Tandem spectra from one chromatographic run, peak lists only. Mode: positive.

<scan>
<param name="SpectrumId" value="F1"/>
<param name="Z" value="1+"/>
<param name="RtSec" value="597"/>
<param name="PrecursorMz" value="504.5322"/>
<moz>504.533 185.042</moz>
<intensity>1.00 0.57</intensity>
</scan>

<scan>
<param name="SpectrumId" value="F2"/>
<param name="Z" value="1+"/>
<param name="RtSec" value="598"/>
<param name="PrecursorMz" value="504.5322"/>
<moz>487.360 486.697 185.041</moz>
<intensity>0.08 0.04 1.00</intensity>
</scan>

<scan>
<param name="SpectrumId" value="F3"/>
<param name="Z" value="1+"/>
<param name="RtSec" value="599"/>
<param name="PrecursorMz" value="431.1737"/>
<moz>413.160 375.088 357.114 335.189 319.020 311.196 279.072 255.077 243.038 224.999 179.062 161.059</moz>
<intensity>0.05 1.00 0.04 0.19 0.40 0.09 0.06 0.05 0.06 0.46 0.18 0.88</intensity>
</scan>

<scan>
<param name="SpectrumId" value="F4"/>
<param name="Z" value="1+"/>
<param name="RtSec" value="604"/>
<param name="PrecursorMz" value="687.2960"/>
<moz>687.297 631.234 575.172 519.110 387.149 331.086 198.992</moz>
<intensity>0.23 1.00 0.77 0.15 0.66 0.24 0.19</intensity>
</scan>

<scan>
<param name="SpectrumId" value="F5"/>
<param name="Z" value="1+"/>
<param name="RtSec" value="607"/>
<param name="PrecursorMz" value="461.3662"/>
<moz>401.346 400.340 223.138 206.111 205.105 204.099 191.112 164.101 163.117 163.095 162.111 136.106</moz>
<intensity>0.19 0.06 0.61 0.96 1.00 0.05 0.08 0.05 0.66 0.04 0.20 0.04</intensity>
</scan>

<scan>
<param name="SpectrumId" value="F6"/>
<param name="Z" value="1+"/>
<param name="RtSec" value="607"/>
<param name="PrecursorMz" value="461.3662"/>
<moz>443.362 442.381 429.326 428.333 401.351 400.390 223.163 222.255 206.091 205.145</moz>
<intensity>0.17 0.12 0.68 0.27 0.19 0.08 1.00 0.07 0.16 0.22</intensity>
</scan>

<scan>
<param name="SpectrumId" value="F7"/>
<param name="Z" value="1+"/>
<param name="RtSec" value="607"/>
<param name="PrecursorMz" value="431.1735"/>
<moz>413.333 412.477 385.465 375.114 357.194 335.163 319.343 312.358 311.257 279.158 255.143 243.012 224.985 179.046 161.031 130.074</moz>
<intensity>0.16 0.12 0.06 0.87 0.05 0.22 1.00 0.08 0.32 0.05 0.05 0.06 0.40 0.16 0.78 0.23</intensity>
</scan>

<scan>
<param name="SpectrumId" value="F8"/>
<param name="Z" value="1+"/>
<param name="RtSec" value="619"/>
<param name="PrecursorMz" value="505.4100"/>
<moz>488.296 487.402 469.388 447.449 446.763 445.194 398.357 219.070</moz>
<intensity>0.12 0.10 0.06 1.00 0.20 0.07 0.10 0.13</intensity>
</scan>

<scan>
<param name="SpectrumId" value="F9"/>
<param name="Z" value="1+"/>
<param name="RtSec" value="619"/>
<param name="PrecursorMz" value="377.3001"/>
<moz>360.294 359.250 135.131 132.074 116.129 102.046 101.120 92.050 87.095 85.062</moz>
<intensity>0.16 0.08 0.16 0.56 0.04 0.13 0.07 0.47 0.06 1.00</intensity>
</scan>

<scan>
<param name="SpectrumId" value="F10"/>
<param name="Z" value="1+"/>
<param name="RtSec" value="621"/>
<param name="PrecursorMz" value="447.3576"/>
<moz>416.285 341.226 340.264 108.052</moz>
<intensity>0.20 1.00 0.47 0.08</intensity>
</scan>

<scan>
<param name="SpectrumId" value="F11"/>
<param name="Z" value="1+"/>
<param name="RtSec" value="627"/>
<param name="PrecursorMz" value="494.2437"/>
<moz>494.245 257.018 256.015</moz>
<intensity>0.54 0.07 1.00</intensity>
</scan>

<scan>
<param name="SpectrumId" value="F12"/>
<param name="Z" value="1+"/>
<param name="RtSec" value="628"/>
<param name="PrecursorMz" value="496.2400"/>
<moz>496.242 258.012 257.018 256.015</moz>
<intensity>0.53 1.00 0.13 0.21</intensity>
</scan>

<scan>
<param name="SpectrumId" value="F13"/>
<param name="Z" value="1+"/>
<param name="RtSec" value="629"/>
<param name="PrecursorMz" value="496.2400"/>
<moz>479.411 258.911 257.981 256.962 255.981</moz>
<intensity>0.04 0.04 1.00 0.10 0.14</intensity>
</scan>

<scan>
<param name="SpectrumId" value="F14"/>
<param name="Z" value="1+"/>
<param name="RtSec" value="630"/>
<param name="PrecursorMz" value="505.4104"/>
<moz>497.372 496.747 488.268 487.379 477.566 473.280 470.384 469.278 459.523 449.313 448.303 447.321 446.205 445.247 441.716 424.263 420.735 403.303 400.256 385.376 362.207 361.353 345.391 300.189 296.035 295.155 277.208 265.086</moz>
<intensity>0.19 0.68 1.00 0.68 0.04 0.11 0.17 0.32 0.04 0.05 0.11 0.65 0.12 0.44 0.04 0.06 0.28 0.07 0.07 0.23 0.18 0.04 0.09 0.05 0.23 0.20 0.04 0.04</intensity>
</scan>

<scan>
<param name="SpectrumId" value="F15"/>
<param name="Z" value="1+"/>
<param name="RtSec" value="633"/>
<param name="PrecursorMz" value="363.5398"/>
<moz>343.724 254.265 236.128 219.782 201.137 175.941 137.068 90.126</moz>
<intensity>0.29 0.19 0.19 0.16 0.15 0.16 0.15 1.00</intensity>
</scan>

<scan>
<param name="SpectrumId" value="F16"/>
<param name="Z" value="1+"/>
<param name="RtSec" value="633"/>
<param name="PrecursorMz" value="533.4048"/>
<moz>525.444 524.755 516.302 515.379 505.145 497.327 491.798 477.242 475.413 474.807 473.185 471.389 469.541 449.137 448.050 432.399 431.218 419.364 414.890 405.467 384.902 373.110 357.278 305.147 295.138 278.237 275.278 134.165</moz>
<intensity>0.09 0.09 0.19 0.58 0.10 0.39 0.09 0.26 1.00 0.28 0.41 0.12 0.13 0.10 0.18 0.09 0.13 0.08 0.10 0.07 0.08 0.14 0.08 0.06 0.35 0.06 0.10 0.06</intensity>
</scan>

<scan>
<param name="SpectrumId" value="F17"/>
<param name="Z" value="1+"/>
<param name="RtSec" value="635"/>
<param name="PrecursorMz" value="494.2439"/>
<moz>476.413 256.962 255.983</moz>
<intensity>0.07 0.12 1.00</intensity>
</scan>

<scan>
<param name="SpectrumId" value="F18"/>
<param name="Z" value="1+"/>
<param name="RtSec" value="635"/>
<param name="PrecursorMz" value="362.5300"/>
<moz>345.421 345.384 306.127 259.168 250.789 250.064 114.031 90.126</moz>
<intensity>0.32 0.32 1.00 0.21 0.20 0.33 0.25 0.77</intensity>
</scan>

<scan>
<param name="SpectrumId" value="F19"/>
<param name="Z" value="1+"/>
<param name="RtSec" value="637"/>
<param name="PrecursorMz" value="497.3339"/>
<moz>497.335 259.015 258.012 241.095 197.103 179.070 137.082</moz>
<intensity>1.00 0.02 0.12 0.44 0.19 0.07 0.19</intensity>
</scan>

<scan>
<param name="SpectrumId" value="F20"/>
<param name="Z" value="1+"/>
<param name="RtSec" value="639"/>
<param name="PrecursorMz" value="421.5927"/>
<moz>403.306 399.128 365.247 314.152 309.208 309.187 271.207 225.122 212.117 173.211 136.971</moz>
<intensity>0.14 0.20 1.00 0.15 0.26 0.27 0.38 0.17 0.35 0.17 0.19</intensity>
</scan>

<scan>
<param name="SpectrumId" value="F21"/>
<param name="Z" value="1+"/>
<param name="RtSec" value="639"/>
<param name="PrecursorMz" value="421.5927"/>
<moz>404.290 403.314 391.188 385.271 384.459 383.336 379.310 366.286 365.217 364.318 363.227 362.076 361.003 349.399 339.005 337.160 335.999 335.297 322.961 321.152 309.270 271.229 239.198 212.154 211.178 191.212 155.081 133.005</moz>
<intensity>0.35 1.00 0.05 0.06 0.12 0.08 0.06 0.06 0.85 0.07 0.10 0.06 0.09 0.07 0.06 0.16 0.07 0.04 0.10 0.06 0.07 0.27 0.12 0.05 0.10 0.05 0.05 0.06</intensity>
</scan>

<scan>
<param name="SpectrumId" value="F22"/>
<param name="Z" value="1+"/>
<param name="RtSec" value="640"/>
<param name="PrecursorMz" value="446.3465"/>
<moz>430.212 429.364 428.439 410.338 388.200 386.357 383.314 342.230 327.293 309.237 299.265 229.153 211.200 161.046 144.064 117.070 113.098 100.065 99.017</moz>
<intensity>0.05 0.13 0.12 0.04 0.04 0.07 0.07 0.13 0.12 0.05 0.06 0.18 0.44 1.00 0.27 0.06 0.04 0.07 0.24</intensity>
</scan>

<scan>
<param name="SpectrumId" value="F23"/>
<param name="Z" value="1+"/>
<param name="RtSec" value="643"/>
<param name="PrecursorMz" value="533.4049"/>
<moz>520.394 343.149 331.373 260.256 214.129 213.125 192.146 191.143 188.771 122.147</moz>
<intensity>0.14 0.16 0.12 0.12 0.52 1.00 0.34 0.31 0.10 0.10</intensity>
</scan>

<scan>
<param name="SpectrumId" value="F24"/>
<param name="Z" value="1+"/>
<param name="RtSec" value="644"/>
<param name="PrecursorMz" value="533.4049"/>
<moz>524.730 516.425 515.427 514.390 501.479 500.522 497.387 494.995 492.127 491.180 488.974 487.529 475.939 475.047 474.010 473.215 459.301 458.228 451.156 449.303 448.282 417.209 412.339 411.256 399.879 395.319 367.329 213.128</moz>
<intensity>0.33 0.34 1.00 0.06 0.16 0.08 0.37 0.12 0.08 0.06 0.12 0.09 0.11 0.31 0.06 0.29 0.09 0.06 0.06 0.10 0.17 0.09 0.06 0.07 0.08 0.07 0.06 0.13</intensity>
</scan>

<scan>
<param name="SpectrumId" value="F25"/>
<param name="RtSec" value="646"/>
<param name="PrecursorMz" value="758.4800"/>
<moz>741.568 740.339 739.487 726.376 724.795 723.029 722.238 715.369 714.049 702.550 701.560 700.604 699.395 698.337 682.672 677.022 674.205 672.981 668.455 655.478 539.157 505.234 503.137 430.227 429.215 374.272 281.038 219.166</moz>
<intensity>1.00 0.31 0.18 0.26 0.11 0.15 0.28 0.14 0.22 0.29 0.33 0.43 0.26 0.47 0.12 0.20 0.43 0.33 0.17 0.21 0.17 0.72 0.43 0.15 0.13 0.34 0.40 0.30</intensity>
</scan>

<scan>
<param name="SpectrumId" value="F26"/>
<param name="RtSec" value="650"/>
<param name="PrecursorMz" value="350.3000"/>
<moz>332.114 218.120 171.127 144.128 143.089 115.067</moz>
<intensity>0.04 0.92 1.00 0.05 0.07 0.04</intensity>
</scan>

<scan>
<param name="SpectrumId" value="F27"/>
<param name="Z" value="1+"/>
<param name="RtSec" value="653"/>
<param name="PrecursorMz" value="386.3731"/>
<moz>376.842 369.295 368.340 359.670 358.236 357.255 354.149 351.119 350.221 342.026 331.101 330.232 329.071 327.871 327.040 326.148 311.248 308.295 301.032 299.175 279.327 252.242 244.132 240.238 211.227 177.082 154.061 148.107</moz>
<intensity>0.15 0.59 1.00 0.06 0.16 0.08 0.16 0.12 0.45 0.06 0.15 0.07 0.16 0.11 0.35 0.53 0.08 0.07 0.28 0.07 0.07 0.09 0.07 0.08 0.06 0.07 0.08 0.07</intensity>
</scan>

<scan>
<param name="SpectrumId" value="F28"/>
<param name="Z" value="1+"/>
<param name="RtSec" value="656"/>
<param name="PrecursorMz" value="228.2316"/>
<moz>211.239 210.244 193.187 187.014 175.175 170.215 168.218 149.194 102.095 100.099</moz>
<intensity>1.00 0.36 0.55 0.05 0.34 0.07 0.04 0.06 0.17 0.11</intensity>
</scan>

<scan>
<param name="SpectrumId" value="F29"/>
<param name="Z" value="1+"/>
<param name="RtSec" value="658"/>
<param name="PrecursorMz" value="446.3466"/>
<moz>363.438 327.241 299.221 211.177 161.174 126.037 117.141 116.079 115.047</moz>
<intensity>0.05 0.10 0.10 0.29 0.09 0.11 0.05 0.06 1.00</intensity>
</scan>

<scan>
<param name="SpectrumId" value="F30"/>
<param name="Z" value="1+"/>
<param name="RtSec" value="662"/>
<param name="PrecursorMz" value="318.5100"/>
<moz>153.185 124.161 121.148 112.154 111.098 108.141 96.105 95.086 79.090 77.030</moz>
<intensity>0.06 0.12 0.05 0.13 1.00 0.08 0.07 0.89 0.10 0.05</intensity>
</scan>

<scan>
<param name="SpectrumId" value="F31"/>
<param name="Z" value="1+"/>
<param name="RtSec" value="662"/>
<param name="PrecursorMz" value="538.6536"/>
<moz>238.181 206.155 146.111 132.118 132.096</moz>
<intensity>0.12 1.00 0.52 0.24 0.40</intensity>
</scan>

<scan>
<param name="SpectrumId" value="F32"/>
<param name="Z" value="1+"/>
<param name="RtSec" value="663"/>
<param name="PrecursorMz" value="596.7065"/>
<moz>587.335 524.262 450.858 279.937 278.852 258.010 219.199 206.155 175.207 146.111 132.096</moz>
<intensity>0.13 0.14 0.14 0.13 0.18 0.24 0.13 1.00 0.12 0.68 0.32</intensity>
</scan>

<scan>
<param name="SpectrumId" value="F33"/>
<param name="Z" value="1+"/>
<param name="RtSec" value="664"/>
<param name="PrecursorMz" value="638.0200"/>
<moz>582.245 581.242 535.915 526.185 525.179 475.856 469.111 394.092 393.085 337.024 279.045 262.045 247.810 215.818 110.884</moz>
<intensity>0.93 1.00 0.04 0.30 0.37 0.05 0.08 0.09 0.22 0.11 0.05 0.08 0.05 0.04 0.04</intensity>
</scan>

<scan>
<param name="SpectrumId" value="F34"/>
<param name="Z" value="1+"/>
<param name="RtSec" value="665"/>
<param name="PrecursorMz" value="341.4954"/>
<moz>334.284 324.347 323.226 318.916 313.274 307.271 299.269 295.217 289.181 285.166 283.265 281.255 277.186 267.309 263.287 258.119 257.277 239.277 229.154 213.012 197.188 175.182 173.093 171.152 141.071 131.942 122.097 85.074</moz>
<intensity>0.12 0.17 1.00 0.11 0.09 0.05 0.43 0.13 0.06 0.38 0.09 0.28 0.05 0.16 0.05 0.07 0.30 0.11 0.08 0.04 0.06 0.15 0.05 0.08 0.09 0.09 0.06 0.09</intensity>
</scan>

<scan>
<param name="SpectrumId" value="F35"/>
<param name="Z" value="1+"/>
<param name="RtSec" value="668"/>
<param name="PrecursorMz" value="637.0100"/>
<moz>581.242 525.180 393.086 337.024 261.044</moz>
<intensity>1.00 0.37 0.18 0.08 0.06</intensity>
</scan>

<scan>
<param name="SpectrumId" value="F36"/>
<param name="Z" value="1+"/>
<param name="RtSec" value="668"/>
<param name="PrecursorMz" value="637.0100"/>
<moz>581.235</moz>
<intensity>1.00</intensity>
</scan>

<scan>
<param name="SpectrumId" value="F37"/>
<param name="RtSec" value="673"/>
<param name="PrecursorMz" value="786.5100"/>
<moz>786.508 769.601 768.606 767.008 750.606 742.433 728.717 727.776 726.584 704.748 702.217 701.358 700.490 568.413 533.224 468.357 435.310 374.256 311.353</moz>
<intensity>1.00 0.13 0.11 0.03 0.06 0.03 0.14 0.06 0.08 0.13 0.05 0.08 0.04 0.04 0.82 0.07 0.05 0.14 0.06</intensity>
</scan>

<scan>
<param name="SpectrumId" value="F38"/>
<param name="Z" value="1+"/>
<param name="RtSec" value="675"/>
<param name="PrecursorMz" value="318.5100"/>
<moz>220.262 197.250 157.203 139.070 120.121 95.132</moz>
<intensity>0.06 0.06 0.05 0.06 0.04 1.00</intensity>
</scan>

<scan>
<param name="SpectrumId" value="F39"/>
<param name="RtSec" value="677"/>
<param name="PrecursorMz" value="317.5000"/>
<moz>314.277 299.350 289.238 285.707 250.088 215.150 189.772 188.178 150.142 143.123 93.131</moz>
<intensity>0.28 0.68 0.38 0.35 0.49 0.32 0.76 0.32 0.59 1.00 0.68</intensity>
</scan>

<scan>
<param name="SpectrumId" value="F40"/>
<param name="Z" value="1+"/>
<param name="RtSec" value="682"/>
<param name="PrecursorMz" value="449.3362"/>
<moz>449.342 432.467 431.331 421.405 417.410 414.372 413.322 411.457 408.351 407.396 406.785 393.077 391.265 389.281 309.286 307.289 291.263 290.241 211.121 210.087 183.083 181.033 169.102 165.081 151.076 127.087 123.074 109.090</moz>
<intensity>1.00 0.24 0.27 0.03 0.11 0.03 0.05 0.04 0.05 0.03 0.04 0.08 0.11 0.17 0.05 0.05 0.10 0.09 0.60 0.56 0.14 0.11 0.07 0.37 0.03 0.31 0.06 0.06</intensity>
</scan>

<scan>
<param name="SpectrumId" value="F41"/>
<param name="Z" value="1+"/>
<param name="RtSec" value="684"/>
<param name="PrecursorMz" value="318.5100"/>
<moz>272.261 191.219 166.218 138.120 126.120 117.159 111.143 108.140 96.061 79.021</moz>
<intensity>0.05 0.12 0.04 0.05 0.07 0.04 1.00 0.07 0.14 0.20</intensity>
</scan>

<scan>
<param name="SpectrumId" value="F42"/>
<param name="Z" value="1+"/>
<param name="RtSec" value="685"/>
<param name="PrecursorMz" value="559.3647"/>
<moz>542.388 541.426 540.426 529.925 527.495 523.525 522.890 521.064 516.514 515.049 513.536 503.256 501.457 500.769 499.939 499.053 485.303 474.124 447.269 426.695 415.353 405.194 389.430 314.063 313.211 275.906 275.186 240.991</moz>
<intensity>0.58 1.00 0.31 0.06 0.07 0.24 0.06 0.09 0.08 0.10 0.07 0.93 0.31 0.09 0.07 0.27 0.10 0.20 0.07 0.06 0.07 0.08 0.08 0.09 0.07 0.16 0.06 0.19</intensity>
</scan>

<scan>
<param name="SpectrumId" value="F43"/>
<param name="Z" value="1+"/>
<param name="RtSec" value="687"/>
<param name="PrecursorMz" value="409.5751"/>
<moz>378.255 376.687 109.117 108.117</moz>
<intensity>0.05 0.34 1.00 0.05</intensity>
</scan>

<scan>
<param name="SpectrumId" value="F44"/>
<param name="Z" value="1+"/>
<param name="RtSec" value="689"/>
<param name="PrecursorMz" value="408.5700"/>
<moz>377.090 109.075 108.089</moz>
<intensity>0.10 1.00 0.57</intensity>
</scan>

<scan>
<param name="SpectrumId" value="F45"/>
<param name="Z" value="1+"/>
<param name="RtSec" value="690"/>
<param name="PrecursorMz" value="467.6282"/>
<moz>459.402 458.773 451.300 450.401 449.304 437.804 435.360 432.447 411.232 409.252 408.408 407.295 399.212 385.259 365.349 350.794 345.845 339.267 338.246 333.253 332.338 307.265 306.198 227.045 211.153 185.066 183.157 123.163</moz>
<intensity>0.13 0.11 0.62 0.33 0.56 0.06 0.07 0.11 0.07 0.29 0.77 0.29 0.08 0.09 0.35 0.06 0.09 0.33 0.06 0.19 0.13 0.15 1.00 0.57 0.15 0.14 0.12 0.11</intensity>
</scan>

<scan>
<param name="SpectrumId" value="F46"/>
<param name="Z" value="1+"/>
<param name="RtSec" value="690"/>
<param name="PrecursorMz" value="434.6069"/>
<moz>134.133</moz>
<intensity>1.00</intensity>
</scan>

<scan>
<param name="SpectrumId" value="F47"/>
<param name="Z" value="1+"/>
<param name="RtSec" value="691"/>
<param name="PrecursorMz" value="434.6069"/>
<moz>416.613 415.749 134.114 133.263</moz>
<intensity>0.82 0.12 1.00 0.05</intensity>
</scan>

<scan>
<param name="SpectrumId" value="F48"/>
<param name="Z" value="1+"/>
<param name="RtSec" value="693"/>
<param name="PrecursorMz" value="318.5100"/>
<moz>315.665 274.227 204.071 165.107 134.135 111.120 79.085</moz>
<intensity>0.06 0.04 0.05 0.04 0.08 1.00 0.05</intensity>
</scan>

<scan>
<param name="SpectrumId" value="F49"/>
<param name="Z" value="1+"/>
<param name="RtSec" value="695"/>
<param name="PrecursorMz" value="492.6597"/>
<moz>476.421 475.450 474.270 464.462 463.447 461.198 459.965 457.109 456.266 455.112 448.217 447.403 437.194 435.956 433.405 432.306 430.285 410.990 396.228 391.324 380.144 372.306 337.420 285.285 192.170 173.215 154.194 121.070</moz>
<intensity>0.34 0.60 1.00 0.37 0.25 0.30 0.17 0.39 0.51 0.13 0.15 0.80 0.15 0.16 0.70 0.60 0.14 0.24 0.84 0.22 0.14 0.14 0.13 0.35 0.20 0.19 0.16 0.13</intensity>
</scan>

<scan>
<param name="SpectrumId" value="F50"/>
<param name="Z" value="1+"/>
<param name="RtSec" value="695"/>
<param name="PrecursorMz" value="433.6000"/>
<moz>134.134 133.127</moz>
<intensity>1.00 0.35</intensity>
</scan>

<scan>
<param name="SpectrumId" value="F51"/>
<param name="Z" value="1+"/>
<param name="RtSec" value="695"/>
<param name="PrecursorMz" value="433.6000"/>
<moz>414.721 134.081 133.067</moz>
<intensity>0.07 1.00 0.35</intensity>
</scan>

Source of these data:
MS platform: LTQ Velos ETD
This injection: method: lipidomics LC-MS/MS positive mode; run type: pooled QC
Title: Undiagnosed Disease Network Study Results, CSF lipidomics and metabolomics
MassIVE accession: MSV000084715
